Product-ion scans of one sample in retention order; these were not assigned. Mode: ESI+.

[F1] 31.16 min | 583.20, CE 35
283.23: 6
301.18: 16
325.20: 21
337.16: 8
355.25: 5
367.20: 9
385.18: 8
403.14: 47
421.04: 100
445.07: 9
463.18: 6
469.13: 5
499.00: 4
511.15: 12
529.28: 13
547.15: 55
565.17: 38

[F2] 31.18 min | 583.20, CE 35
283.23: 5
301.06: 20
325.30: 16
367.17: 16
385.12: 12
403.05: 45
420.42: 9
421.13: 100
445.14: 16
469.28: 11
481.12: 8
492.27: 5
499.07: 6
511.17: 9
529.19: 12
537.05: 5
547.09: 53
565.30: 35

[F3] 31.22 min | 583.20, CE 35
368.26: 22
396.26: 34
397.31: 38
407.18: 40
421.07: 100
437.06: 25
449.60: 23
479.47: 28
481.16: 20
525.53: 20
537.09: 30
539.10: 34
547.30: 20
549.33: 23
553.44: 46
559.38: 26
564.62: 37
565.33: 94

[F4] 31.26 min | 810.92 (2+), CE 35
665.84: 11
666.54: 8
680.05: 56
681.03: 5
722.62: 17
727.70: 5
736.56: 100
737.43: 11
788.12: 23
793.24: 9
1065.49: 10
1164.50: 19
1165.55: 9
1221.55: 8
1222.59: 5

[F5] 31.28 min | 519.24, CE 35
203.16: 4
259.09: 14
283.25: 10
339.17: 8
357.21: 100
358.31: 6
459.23: 10
469.24: 7
475.22: 7
487.24: 86
488.27: 7
501.27: 19

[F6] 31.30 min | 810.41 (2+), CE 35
666.07: 24
679.82: 41
680.47: 43
722.63: 23
727.73: 6
736.37: 100
737.02: 72
788.13: 31
793.15: 14
794.02: 5
801.66: 5
994.41: 5
1065.50: 12
1066.53: 6
1164.53: 26
1165.57: 16
1221.53: 12
1222.56: 8

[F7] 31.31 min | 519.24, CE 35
259.06: 12
283.15: 10
339.22: 9
357.20: 100
358.25: 6
459.22: 10
469.20: 7
475.32: 5
487.24: 75
488.35: 7
501.22: 20

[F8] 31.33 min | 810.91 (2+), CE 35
666.07: 14
680.05: 51
680.93: 4
722.62: 16
736.56: 100
737.45: 8
788.08: 16
793.65: 7
1065.50: 8
1164.56: 16
1165.55: 9
1221.60: 7
1222.58: 4

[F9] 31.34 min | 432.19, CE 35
163.06: 7
289.06: 6
306.88: 33
378.89: 7
396.96: 100
414.77: 14

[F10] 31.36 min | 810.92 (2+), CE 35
666.16: 16
680.06: 48
680.89: 4
722.40: 8
723.10: 7
727.70: 4
736.56: 100
737.47: 9
787.89: 10
788.57: 10
793.63: 8
1065.50: 7
1164.55: 20
1165.55: 11
1221.53: 6
1222.66: 4

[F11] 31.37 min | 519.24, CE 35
259.11: 13
283.25: 8
325.17: 4
339.13: 8
357.21: 100
358.24: 5
443.16: 4
459.27: 14
469.20: 11
475.22: 7
487.25: 91
488.25: 8
501.23: 27

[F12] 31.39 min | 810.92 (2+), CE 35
666.09: 16
679.84: 33
680.49: 22
722.71: 12
727.70: 5
736.59: 100
737.48: 10
787.86: 10
788.61: 10
793.66: 7
1065.48: 8
1164.53: 20
1165.58: 10
1221.52: 8
1222.59: 5

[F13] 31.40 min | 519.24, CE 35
203.15: 4
259.16: 14
283.24: 7
339.26: 6
357.23: 99
358.23: 6
459.25: 15
469.23: 13
475.19: 6
487.26: 100
488.30: 11
501.22: 24

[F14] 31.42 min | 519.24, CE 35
203.06: 6
259.10: 14
283.15: 9
339.28: 11
357.21: 100
358.30: 5
443.22: 4
459.27: 18
469.26: 12
475.27: 5
487.24: 98
488.32: 9
501.22: 26

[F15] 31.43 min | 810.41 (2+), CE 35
666.09: 14
679.85: 33
680.50: 24
722.62: 14
727.68: 5
736.58: 100
737.48: 8
787.90: 12
788.65: 11
793.26: 7
1065.47: 8
1164.51: 16
1165.57: 10
1221.54: 8
1222.59: 4

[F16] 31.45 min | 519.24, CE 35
203.09: 4
259.19: 17
283.18: 9
339.16: 9
357.24: 98
358.38: 7
443.20: 4
459.26: 19
469.32: 15
475.31: 6
487.25: 100
488.32: 12
501.26: 29

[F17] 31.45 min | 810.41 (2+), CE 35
666.05: 14
679.89: 35
680.51: 26
722.67: 16
727.73: 5
736.58: 100
737.44: 8
788.05: 16
793.47: 6
994.44: 4
1065.49: 8
1164.53: 17
1165.59: 11
1221.56: 8
1222.61: 5

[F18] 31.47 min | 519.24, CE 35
259.15: 14
283.16: 7
339.28: 8
357.20: 96
358.33: 5
443.24: 6
459.23: 17
469.24: 13
487.24: 100
488.38: 9
501.29: 28

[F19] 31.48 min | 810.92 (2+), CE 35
666.14: 15
680.08: 53
681.03: 4
722.63: 14
727.76: 5
736.60: 100
737.45: 8
787.90: 10
788.63: 10
793.20: 9
994.45: 5
1065.49: 7
1164.50: 18
1165.55: 10
1221.56: 8
1222.56: 5

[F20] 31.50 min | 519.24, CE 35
202.98: 4
259.15: 12
283.23: 7
339.28: 8
357.21: 91
358.28: 6
443.23: 4
459.29: 15
469.30: 12
475.22: 5
487.25: 100
488.26: 10
501.25: 23

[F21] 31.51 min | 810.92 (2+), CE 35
666.08: 13
680.06: 53
722.38: 9
723.03: 7
727.66: 5
736.59: 100
737.45: 8
788.15: 19
792.89: 5
793.62: 7
1065.46: 8
1164.52: 18
1165.55: 9
1221.58: 6
1222.57: 4

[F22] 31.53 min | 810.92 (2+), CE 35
666.10: 14
680.04: 50
722.47: 9
723.09: 6
728.05: 4
736.59: 100
737.46: 8
787.90: 11
788.62: 10
793.40: 5
1065.46: 8
1164.52: 16
1165.60: 10
1221.53: 7

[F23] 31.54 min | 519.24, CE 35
259.11: 13
283.26: 8
339.25: 8
357.21: 88
358.23: 5
443.34: 4
459.27: 17
469.25: 13
475.18: 6
487.25: 100
488.30: 11
501.22: 25

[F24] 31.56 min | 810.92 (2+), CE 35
666.09: 21
679.83: 47
680.45: 47
722.32: 11
722.96: 15
727.72: 7
736.34: 100
737.03: 73
787.86: 17
788.61: 14
793.25: 11
801.74: 8
1065.50: 14
1066.50: 6
1164.53: 28
1165.55: 15
1221.58: 11
1222.58: 8

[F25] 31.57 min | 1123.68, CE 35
994.61: 8
1065.62: 100
1105.66: 24

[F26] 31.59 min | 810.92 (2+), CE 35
666.05: 14
679.85: 31
680.51: 21
722.42: 8
723.09: 6
727.64: 5
736.56: 100
737.45: 9
788.18: 20
793.15: 9
994.45: 5
1065.47: 7
1066.49: 5
1164.51: 19
1165.53: 8
1221.57: 8
1222.56: 4

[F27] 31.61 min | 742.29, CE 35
291.16: 23
323.11: 100
382.83: 13
544.84: 90
693.13: 11
724.16: 9

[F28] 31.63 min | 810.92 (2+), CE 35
666.07: 15
680.16: 61
722.46: 8
723.14: 5
727.67: 5
736.59: 100
737.46: 7
788.12: 20
793.59: 8
994.38: 4
1065.45: 8
1066.48: 4
1164.54: 19
1165.60: 9
1221.52: 7
1222.60: 5

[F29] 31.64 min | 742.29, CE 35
291.13: 19
323.11: 100
383.16: 9
415.24: 5
416.24: 5
544.29: 11
544.93: 71
579.28: 6
580.28: 4
607.23: 5
635.44: 5
655.53: 8
693.33: 9
724.20: 10

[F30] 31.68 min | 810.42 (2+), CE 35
666.09: 16
679.85: 34
680.49: 24
722.63: 15
727.72: 5
736.60: 100
737.47: 5
788.17: 18
793.16: 7
994.41: 4
1065.48: 8
1066.51: 5
1164.51: 16
1165.55: 9
1221.59: 8

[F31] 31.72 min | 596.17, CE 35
287.13: 100
288.14: 77
432.11: 5
434.24: 6
449.09: 34
450.06: 49
559.20: 5
560.23: 12
578.13: 8

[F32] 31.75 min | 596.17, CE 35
287.14: 92
288.15: 100
432.17: 7
449.06: 24
450.05: 53
560.27: 8
578.12: 6

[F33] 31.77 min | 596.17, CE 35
287.09: 85
288.11: 100
432.16: 6
449.06: 21
450.07: 64
560.12: 5
578.17: 9

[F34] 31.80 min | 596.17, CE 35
287.09: 89
288.13: 100
432.16: 5
434.19: 4
449.13: 31
450.06: 48
560.07: 9
578.09: 6

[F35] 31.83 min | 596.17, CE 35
287.14: 100
288.12: 100
432.16: 6
449.05: 24
450.12: 66
559.91: 9

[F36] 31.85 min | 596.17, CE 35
287.09: 96
288.13: 100
432.08: 5
449.04: 27
450.13: 65
542.22: 5
560.38: 6
578.15: 6

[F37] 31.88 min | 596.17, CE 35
287.10: 83
288.10: 100
432.14: 8
434.20: 5
449.08: 24
450.10: 62
542.16: 5
560.14: 10
578.13: 8

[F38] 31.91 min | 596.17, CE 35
287.07: 78
288.18: 100
434.22: 4
449.09: 19
450.15: 49
560.00: 12
578.24: 8

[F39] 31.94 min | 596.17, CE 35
287.15: 84
288.10: 100
383.21: 6
384.19: 5
399.63: 6
434.25: 6
449.01: 11
450.02: 38
560.27: 14
577.40: 4
578.22: 12

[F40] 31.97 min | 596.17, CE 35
195.07: 15
287.12: 44
288.22: 34
353.01: 16
383.36: 39
384.35: 14
397.17: 22
422.18: 19
434.25: 100
435.22: 16
450.11: 28
492.34: 13
509.62: 20
551.69: 18
554.44: 16
560.06: 31
577.39: 25
578.32: 31

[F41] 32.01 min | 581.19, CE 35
195.12: 12
196.16: 8
336.11: 14
367.22: 36
368.23: 100
379.07: 13
387.27: 84
417.12: 16
429.85: 10
449.16: 12
523.48: 9
531.16: 20
537.34: 13
539.34: 16
548.17: 43
549.17: 16
562.34: 13
563.30: 28

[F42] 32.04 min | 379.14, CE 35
143.11: 5
185.09: 19
203.15: 82
217.05: 100
309.98: 16
310.99: 57

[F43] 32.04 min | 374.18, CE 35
117.12: 5
131.14: 4
159.06: 16
177.06: 12
194.95: 100
356.66: 8

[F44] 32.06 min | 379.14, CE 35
143.07: 5
185.10: 21
203.15: 85
217.17: 100
309.97: 16
311.02: 47

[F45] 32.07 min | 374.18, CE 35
117.05: 6
131.16: 4
159.20: 12
177.14: 13
194.97: 100
356.82: 5

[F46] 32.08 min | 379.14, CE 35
143.13: 4
185.11: 19
203.16: 76
217.08: 100
310.13: 21
311.08: 40

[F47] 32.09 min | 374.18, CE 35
117.06: 6
159.01: 14
177.06: 13
195.04: 100
356.51: 8

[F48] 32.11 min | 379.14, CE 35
143.03: 5
185.14: 21
203.10: 80
217.15: 100
309.99: 16
310.97: 47

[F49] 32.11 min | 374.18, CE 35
117.07: 6
131.09: 4
158.98: 15
177.15: 13
195.01: 100
356.61: 7

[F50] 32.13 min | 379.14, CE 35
143.07: 4
185.07: 19
203.05: 81
217.07: 100
309.97: 16
311.07: 53

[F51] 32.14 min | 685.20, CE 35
431.11: 5
461.17: 6
515.10: 9
527.08: 8
544.98: 4
547.04: 11
565.06: 5
613.13: 4
631.04: 11
641.26: 8
649.07: 100
666.50: 9
667.15: 79

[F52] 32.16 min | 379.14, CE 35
143.12: 5
185.10: 24
203.07: 91
217.07: 100
309.98: 22
310.96: 74

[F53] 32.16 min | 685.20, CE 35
461.15: 7
509.17: 4
514.99: 7
523.39: 7
527.22: 13
547.13: 16
564.99: 5
612.99: 5
627.45: 4
631.07: 12
641.17: 32
649.07: 100
666.33: 8
667.07: 92

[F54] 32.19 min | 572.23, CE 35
261.20: 100
285.12: 40
297.20: 6
303.17: 56
309.21: 6
327.21: 37
339.08: 19
351.17: 39
357.06: 27
369.01: 18
375.03: 7
387.01: 21
393.10: 44
405.10: 24
422.56: 12
423.22: 65
519.09: 8
554.88: 10

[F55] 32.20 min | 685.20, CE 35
394.98: 5
431.22: 5
461.14: 6
505.05: 5
509.25: 8
515.01: 9
523.19: 27
527.10: 13
547.17: 10
583.07: 5
598.50: 8
613.15: 5
627.24: 15
631.36: 6
639.36: 6
641.17: 67
649.04: 74
667.04: 100

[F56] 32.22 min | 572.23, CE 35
261.14: 100
285.09: 53
297.13: 6
303.12: 68
309.18: 11
327.12: 42
339.11: 25
351.12: 49
357.13: 31
369.05: 12
387.02: 28
393.05: 64
404.98: 30
423.05: 88
501.13: 8
519.16: 9
542.61: 11
554.96: 17

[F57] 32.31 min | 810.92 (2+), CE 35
665.88: 8
666.49: 6
679.85: 31
680.48: 29
722.61: 14
728.05: 5
736.58: 100
737.45: 8
788.10: 18
793.11: 8
793.96: 4
1065.48: 8
1164.51: 18
1165.52: 10
1221.57: 7

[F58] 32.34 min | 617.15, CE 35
309.17: 6
331.12: 100
471.09: 26
589.19: 6

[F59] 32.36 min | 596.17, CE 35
287.10: 100
288.10: 93
449.06: 14
450.12: 25

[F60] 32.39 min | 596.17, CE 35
287.08: 100
288.10: 65
449.08: 17
450.12: 16

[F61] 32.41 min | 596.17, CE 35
287.13: 100
288.13: 68
449.09: 16
450.12: 18

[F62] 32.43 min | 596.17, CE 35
287.09: 100
288.07: 53
449.07: 18
450.05: 13

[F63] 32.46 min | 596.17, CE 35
287.08: 100
288.10: 43
449.05: 19
450.12: 9

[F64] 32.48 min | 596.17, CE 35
287.09: 100
288.09: 47
449.06: 18
450.03: 13

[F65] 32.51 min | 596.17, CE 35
287.09: 100
288.09: 65
449.02: 17
450.04: 14

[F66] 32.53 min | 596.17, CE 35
287.12: 100
288.12: 63
449.08: 16
450.14: 17

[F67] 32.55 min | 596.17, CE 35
287.07: 100
288.08: 54
449.04: 17
450.11: 13

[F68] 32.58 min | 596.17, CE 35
287.12: 100
288.11: 57
449.03: 18
450.04: 18

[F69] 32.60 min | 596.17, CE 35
287.12: 100
288.13: 60
449.07: 15
450.09: 18

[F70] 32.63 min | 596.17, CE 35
287.06: 100
288.09: 89
434.03: 4
449.03: 12
450.13: 22

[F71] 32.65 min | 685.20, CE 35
461.16: 18
478.96: 5
527.19: 6
529.13: 5
547.12: 11
565.10: 9
571.13: 6
613.07: 11
631.06: 19
649.09: 100
666.98: 77

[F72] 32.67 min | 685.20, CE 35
461.06: 18
479.00: 5
527.12: 6
529.11: 6
547.05: 9
565.07: 10
571.06: 7
613.06: 10
631.05: 19
649.11: 100
666.98: 72

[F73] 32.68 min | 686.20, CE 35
461.12: 16
462.11: 7
479.07: 5
529.07: 4
547.07: 9
548.13: 5
564.99: 11
571.09: 4
613.07: 10
631.07: 17
632.06: 8
649.10: 100
650.09: 42
667.00: 87
668.07: 36

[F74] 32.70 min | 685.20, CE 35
461.05: 18
479.02: 4
527.13: 6
529.09: 7
547.11: 10
564.98: 10
571.07: 7
613.09: 11
631.14: 18
649.06: 100
667.01: 69

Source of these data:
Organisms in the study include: Glycyrrhiza glabra, Glycyrrhiza pallidiflora, Glycyrrhiza uralensis
MS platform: LTQ-FT (Thermo Fisher Scientific)
Sample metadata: organism: Glycyrrhiza glabra; tissue: leaf; isolate: KDRI2022_SE34_GG0001
Data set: Comparison of leaf metabolits among Glycyrrhiza species
